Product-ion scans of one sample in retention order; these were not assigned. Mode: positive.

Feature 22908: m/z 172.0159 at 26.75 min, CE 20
<MZ>118.1572 96.8546 62.0146 46.0635</MZ>
<abundance>11 11 11 100</abundance>

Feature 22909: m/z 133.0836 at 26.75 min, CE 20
<MZ>118.5402 112.2032 98.4949 85.3874 59.8651 51.8247 40.4810</MZ>
<abundance>100 100 100 100 100 100 100</abundance>

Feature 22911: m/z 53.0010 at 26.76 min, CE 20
<MZ>51.3844 48.6458 43.3853</MZ>
<abundance>100 100 100</abundance>

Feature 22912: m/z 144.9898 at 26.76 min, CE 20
<MZ>139.9607 131.7688 123.7995 122.9719 88.6228 78.6016 57.3076 55.9804 45.6991</MZ>
<abundance>19 19 19 19 19 19 19 100 19</abundance>

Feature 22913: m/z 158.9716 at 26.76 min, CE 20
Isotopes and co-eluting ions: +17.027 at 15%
<MZ>145.1284 144.3267 129.6914 70.9569 47.2506 46.0184</MZ>
<abundance>9 9 9 100 9 9</abundance>

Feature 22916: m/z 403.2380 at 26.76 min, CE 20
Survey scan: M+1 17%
<MZ>403.2367 389.9484 328.7071 297.3496 168.9701 67.0528</MZ>
<abundance>24 17 17 17 56 100</abundance>

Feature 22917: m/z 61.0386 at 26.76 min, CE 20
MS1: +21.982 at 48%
<MZ>43.5926</MZ>
<abundance>100</abundance>

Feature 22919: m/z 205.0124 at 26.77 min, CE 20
<MZ>133.0639 105.9465 68.0461 42.9331 40.9692</MZ>
<abundance>84 18 18 18 100</abundance>

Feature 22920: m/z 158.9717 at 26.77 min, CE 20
<MZ>91.0059 70.9585 59.0410 56.9409 55.9804 55.9339</MZ>
<abundance>10 49 10 47 57 100</abundance>

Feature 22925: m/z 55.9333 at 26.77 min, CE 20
<MZ>53.3198 52.9944 47.8599</MZ>
<abundance>47 47 100</abundance>

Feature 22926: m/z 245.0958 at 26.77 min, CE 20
<MZ>202.2395 185.9029 62.0382 57.0700</MZ>
<abundance>16 64 16 100</abundance>

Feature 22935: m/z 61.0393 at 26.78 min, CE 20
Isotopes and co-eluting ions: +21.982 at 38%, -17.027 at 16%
<MZ>44.9226</MZ>
<abundance>100</abundance>

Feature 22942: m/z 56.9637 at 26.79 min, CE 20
<MZ>56.9644 46.3988 44.9394</MZ>
<abundance>100 27 27</abundance>

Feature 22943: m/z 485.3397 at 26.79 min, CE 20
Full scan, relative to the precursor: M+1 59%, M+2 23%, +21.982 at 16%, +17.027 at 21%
<MZ>389.9886 387.9178 383.8235 363.9319 335.2479 297.7346 247.2013 224.8267 169.9171 108.8490 106.8609 46.9658 45.0329 42.0416</MZ>
<abundance>24 18 32 36 47 6 20 6 6 6 6 6 100 32</abundance>

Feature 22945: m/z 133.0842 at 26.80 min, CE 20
<MZ>126.4295 111.7808 68.3304 66.5197 66.3839 50.0235 46.4866 45.3386 42.3317</MZ>
<abundance>100 100 100 100 100 100 100 100 100</abundance>

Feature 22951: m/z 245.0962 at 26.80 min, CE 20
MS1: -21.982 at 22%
<MZ>209.1960 188.9406 116.8487 57.0676 56.8943 43.0534</MZ>
<abundance>15 15 15 98 15 100</abundance>

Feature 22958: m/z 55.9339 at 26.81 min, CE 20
<MZ>55.9345 51.1683 49.3764 47.4864 42.5037</MZ>
<abundance>100 18 18 18 18</abundance>

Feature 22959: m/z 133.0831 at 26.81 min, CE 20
<MZ>109.3481 94.6767 94.1025 87.4343 78.1896 63.7696 63.3686 46.5188 42.7253 41.4285</MZ>
<abundance>100 100 100 100 100 100 100 100 100 100</abundance>

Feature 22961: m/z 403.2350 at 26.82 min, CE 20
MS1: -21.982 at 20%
<MZ>403.2367 339.4128 332.2959 312.8486 303.8186 269.1034 254.8559 239.7461 226.1862 178.9335 164.9831 116.9371 84.9597 57.0684</MZ>
<abundance>100 42 6 6 6 6 17 6 6 6 6 6 21 36</abundance>

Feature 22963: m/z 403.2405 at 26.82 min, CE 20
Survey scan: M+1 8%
<MZ>403.2395 334.2125 327.1303 301.0197 266.7366 260.3071 254.8981 239.2815 223.8948 173.0786 144.9467 111.9404 59.0688 41.0590</MZ>
<abundance>100 10 10 10 10 10 61 10 39 10 10 10 10 10</abundance>

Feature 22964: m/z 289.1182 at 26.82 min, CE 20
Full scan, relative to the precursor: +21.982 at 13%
<MZ>289.1223 206.9289 199.0514 149.9027 134.0846 126.0904</MZ>
<abundance>61 16 16 100 34 16</abundance>

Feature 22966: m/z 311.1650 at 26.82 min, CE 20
<MZ>292.0902 286.8868 239.2163 185.9243 173.9897 162.8604 133.0822 71.0848 67.0539 60.6251 56.8789 45.0346 43.4267 40.5730</MZ>
<abundance>41 41 52 46 38 46 48 85 64 11 11 100 11 11</abundance>

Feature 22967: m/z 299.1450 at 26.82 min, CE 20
<MZ>263.1958 224.0304 125.9775 81.9814 61.8959 45.0324</MZ>
<abundance>5 17 5 5 5 100</abundance>

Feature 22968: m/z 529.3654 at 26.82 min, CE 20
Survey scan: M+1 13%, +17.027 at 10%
<MZ>485.3442 306.9001 291.2285 278.1927 253.7507 224.9776 211.1279 197.7717 167.8745 164.8903 135.8888 82.0426 43.0534 40.0094</MZ>
<abundance>34 15 66 15 15 15 68 15 15 15 15 15 100 15</abundance>

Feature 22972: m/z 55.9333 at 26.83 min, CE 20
<MZ>55.9338 50.9078 45.6482</MZ>
<abundance>100 11 11</abundance>

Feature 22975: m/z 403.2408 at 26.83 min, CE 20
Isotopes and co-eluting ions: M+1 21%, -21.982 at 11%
<MZ>403.2365 377.2083 361.0087 345.2262 342.1260 297.2364 280.8835 265.1782 242.1736 226.8154 212.8490 174.8652 144.1002 94.1025</MZ>
<abundance>35 100 22 22 22 92 22 22 22 22 22 92 22 22</abundance>

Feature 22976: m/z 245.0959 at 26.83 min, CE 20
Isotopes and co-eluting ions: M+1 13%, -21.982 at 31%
<MZ>242.2519 226.1673 204.2561 194.0408 182.0099 168.1475 138.8213 91.9348 90.0383 57.0747</MZ>
<abundance>11 11 11 11 11 11 11 11 11 100</abundance>

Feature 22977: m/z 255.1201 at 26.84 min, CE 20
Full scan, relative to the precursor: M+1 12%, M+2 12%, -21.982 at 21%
<MZ>239.1479 227.8534 200.9922 199.0469 184.1003 169.0990 152.9716 137.0051 136.9202 71.0473 45.0342</MZ>
<abundance>100 20 98 20 20 87 76 20 98 85 96</abundance>

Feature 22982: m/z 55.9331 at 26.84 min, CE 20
<MZ>55.9322 53.1203 41.7467</MZ>
<abundance>100 18 18</abundance>

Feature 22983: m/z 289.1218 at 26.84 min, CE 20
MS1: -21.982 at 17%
<MZ>289.1187 282.2972 270.0789 229.0011 217.1864 166.9961 95.0211 53.9520</MZ>
<abundance>34 13 13 55 13 100 14 44</abundance>

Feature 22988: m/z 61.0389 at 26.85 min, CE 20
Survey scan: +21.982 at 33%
<MZ>40.0581</MZ>
<abundance>100</abundance>

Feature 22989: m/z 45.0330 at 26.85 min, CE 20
<MZ>45.0323</MZ>
<abundance>100</abundance>

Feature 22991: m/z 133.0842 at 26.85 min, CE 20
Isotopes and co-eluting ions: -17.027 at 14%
<MZ>109.4138 107.7270 105.8042 76.4648 61.8168 56.9632 48.0862 41.1276</MZ>
<abundance>15 15 15 15 15 100 15 15</abundance>

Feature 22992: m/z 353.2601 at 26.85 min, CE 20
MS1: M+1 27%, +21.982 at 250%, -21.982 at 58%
<MZ>336.3940 176.2108 165.0879 148.0322 135.0692 125.8540 71.0675 57.0865 45.0324</MZ>
<abundance>8 8 42 8 8 8 28 56 100</abundance>

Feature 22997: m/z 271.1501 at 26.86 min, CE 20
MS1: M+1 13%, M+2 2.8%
<MZ>228.9549 194.1746 152.9295 149.9277 85.0029 82.8919 43.0538 40.9864</MZ>
<abundance>57 70 70 80 20 20 70 100</abundance>

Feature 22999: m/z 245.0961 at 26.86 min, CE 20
<MZ>195.9546 184.9376 174.8531 169.1906 145.8564 143.0094 136.0318 101.8518 96.9381 73.9001 70.0206 57.0675 43.0536</MZ>
<abundance>17 37 17 17 17 100 17 17 17 17 17 27 88</abundance>

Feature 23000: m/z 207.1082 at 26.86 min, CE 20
<MZ>161.1816 107.0481 98.9415 52.9990</MZ>
<abundance>24 100 24 92</abundance>

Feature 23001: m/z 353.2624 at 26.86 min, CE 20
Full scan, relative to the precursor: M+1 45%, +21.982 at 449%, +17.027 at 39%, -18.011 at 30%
<MZ>322.6880 312.0372 291.1031 260.1043 251.1559 232.9086 221.0391 170.1631 165.0877 149.0994 121.9822</MZ>
<abundance>13 82 13 13 75 67 13 13 57 100 13</abundance>

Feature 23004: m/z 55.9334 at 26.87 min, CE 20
<MZ>55.9337</MZ>
<abundance>100</abundance>

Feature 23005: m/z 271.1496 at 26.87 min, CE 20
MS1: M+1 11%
<MZ>240.8449 210.1902 165.8971 163.9270 156.0807 155.0797 154.9886 130.9783 129.9600 104.0404 75.9352 71.0859 56.9415 55.9522</MZ>
<abundance>15 100 48 15 32 27 15 84 15 21 15 32 56 15</abundance>

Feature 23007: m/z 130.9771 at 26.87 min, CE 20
<MZ>101.4398 101.3765 58.5313 44.3336</MZ>
<abundance>100 100 100 100</abundance>

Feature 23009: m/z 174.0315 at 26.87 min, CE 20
<MZ>113.0205 107.1210 107.1031 92.9155 78.9028 55.9339</MZ>
<abundance>20 20 20 20 20 100</abundance>

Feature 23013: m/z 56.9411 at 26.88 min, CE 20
<MZ>47.4951 40.8478</MZ>
<abundance>100 100</abundance>

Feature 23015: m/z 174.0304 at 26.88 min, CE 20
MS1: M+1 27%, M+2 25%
<MZ>166.1581 161.3733 159.3630 156.2867 144.6932 110.4025 93.7613 93.2628 83.1382 77.0555 55.0903 50.3442 43.6622 41.3961</MZ>
<abundance>100 100 100 100 100 100 100 100 100 100 100 100 100 100</abundance>

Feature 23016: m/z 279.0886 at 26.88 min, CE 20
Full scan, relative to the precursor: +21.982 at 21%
<MZ>205.0155 201.0459 178.9987 176.9832 160.9617 158.9697 157.9673 130.9778 117.9327 114.9837 56.9413 55.9336 51.9405 45.0324</MZ>
<abundance>37 36 47 92 53 70 40 48 96 30 100 34 63 50</abundance>

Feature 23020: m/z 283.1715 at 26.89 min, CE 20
<MZ>247.2359 155.7566 142.4747 121.0725 119.6242 73.0299 72.7748 69.0687 68.9907 57.0697 55.0599 46.8732 45.0342 41.0383</MZ>
<abundance>12 10 10 10 10 73 10 81 10 100 84 10 44 100</abundance>

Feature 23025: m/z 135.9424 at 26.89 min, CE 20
<MZ>126.2034 116.7808 106.6303 97.8751 74.8271 62.7296 62.2972 52.6015 50.0213 42.5990</MZ>
<abundance>100 100 100 100 100 100 100 100 100 100</abundance>

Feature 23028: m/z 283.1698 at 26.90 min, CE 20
<MZ>239.1448 200.5310 176.9881 165.1629 162.0162 132.9658 83.0848 60.2329 57.0677 49.4847 45.0344 43.0535 42.2417 41.1376</MZ>
<abundance>23 64 19 22 35 31 24 6 24 6 100 40 6 6</abundance>

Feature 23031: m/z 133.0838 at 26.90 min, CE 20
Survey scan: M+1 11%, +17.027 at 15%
<MZ>120.4094 116.1295 98.7110 89.4220 74.8136 45.0332 43.7671</MZ>
<abundance>15 15 30 15 15 100 15</abundance>

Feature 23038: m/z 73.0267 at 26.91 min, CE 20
<MZ>66.7892 66.7661 55.9348</MZ>
<abundance>22 22 100</abundance>

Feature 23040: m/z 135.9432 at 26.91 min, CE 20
<MZ>118.3794 106.0533 102.3091 88.6627 86.3647 78.1007 50.8809 44.3534</MZ>
<abundance>90 90 90 90 90 100 90 90</abundance>

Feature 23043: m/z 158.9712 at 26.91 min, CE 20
<MZ>141.8600 110.8389 107.3945 94.3833 84.9305 72.9371 66.1510 59.0493 57.0011 56.9634 56.9417 48.4356 46.9626</MZ>
<abundance>8 8 8 8 8 57 8 61 8 42 100 8 8</abundance>

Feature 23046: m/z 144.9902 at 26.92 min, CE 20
<MZ>139.0306 119.1296 57.9328 47.0714</MZ>
<abundance>100 16 45 16</abundance>

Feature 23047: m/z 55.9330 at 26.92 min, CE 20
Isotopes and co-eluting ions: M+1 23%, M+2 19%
<MZ>52.6449 52.5081 48.9884</MZ>
<abundance>100 100 100</abundance>

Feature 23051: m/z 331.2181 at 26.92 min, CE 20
<MZ>331.2171 313.2672 271.2010 227.9482 202.9507 198.9292 174.9256 167.9189 133.9099 132.9026 114.9553 61.0403 55.9336 43.0172</MZ>
<abundance>100 13 57 42 46 40 42 23 93 29 52 46 60 49</abundance>

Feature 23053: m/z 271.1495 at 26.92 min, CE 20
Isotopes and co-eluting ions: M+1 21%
<MZ>254.2395 190.2239 150.9335 148.9093 120.9500 108.9786 77.0489 74.9809 45.0330</MZ>
<abundance>48 14 64 14 67 67 30 14 100</abundance>

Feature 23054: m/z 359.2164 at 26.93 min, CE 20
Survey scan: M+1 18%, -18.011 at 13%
<MZ>300.2104 277.2236 251.7941 248.1635 234.2752 222.8421 174.1763 143.1358 107.9457 68.9619 63.9731 57.0688</MZ>
<abundance>27 27 27 27 27 27 27 27 27 27 27 100</abundance>

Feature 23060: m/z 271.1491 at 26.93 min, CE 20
<MZ>262.1335 244.0557 196.8709 168.9207 160.0145 150.9322 45.0323</MZ>
<abundance>13 13 13 71 13 65 100</abundance>

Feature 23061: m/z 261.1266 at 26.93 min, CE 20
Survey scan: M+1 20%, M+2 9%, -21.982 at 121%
<MZ>261.1246 235.0457 218.9085 203.0602 200.1970 195.2512 164.9161 163.1453 130.9759 117.9333 113.9615 73.0823 55.9347</MZ>
<abundance>100 7 7 34 28 7 27 32 34 18 7 27 46</abundance>

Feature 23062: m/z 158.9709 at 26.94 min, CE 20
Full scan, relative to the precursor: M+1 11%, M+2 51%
<MZ>140.1820 140.1467 74.9632 60.0525 58.9386 54.9355</MZ>
<abundance>23 21 21 98 100 60</abundance>

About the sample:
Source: Homo sapiens
Mass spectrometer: Bruker TIMS tof MS
Study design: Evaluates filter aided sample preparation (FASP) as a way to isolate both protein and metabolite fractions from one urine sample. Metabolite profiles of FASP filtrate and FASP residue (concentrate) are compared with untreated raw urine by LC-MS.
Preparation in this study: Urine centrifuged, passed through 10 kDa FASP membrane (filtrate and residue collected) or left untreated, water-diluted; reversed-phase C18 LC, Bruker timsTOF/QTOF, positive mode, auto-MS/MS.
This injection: material: urine; extract: untreated raw urine; chromatography: Reversed phase; Bruker Intensity Solo 1.8 C18-2 (2.1 × 100 mm 1.8 μm 90 Å); sample source: Urine
Data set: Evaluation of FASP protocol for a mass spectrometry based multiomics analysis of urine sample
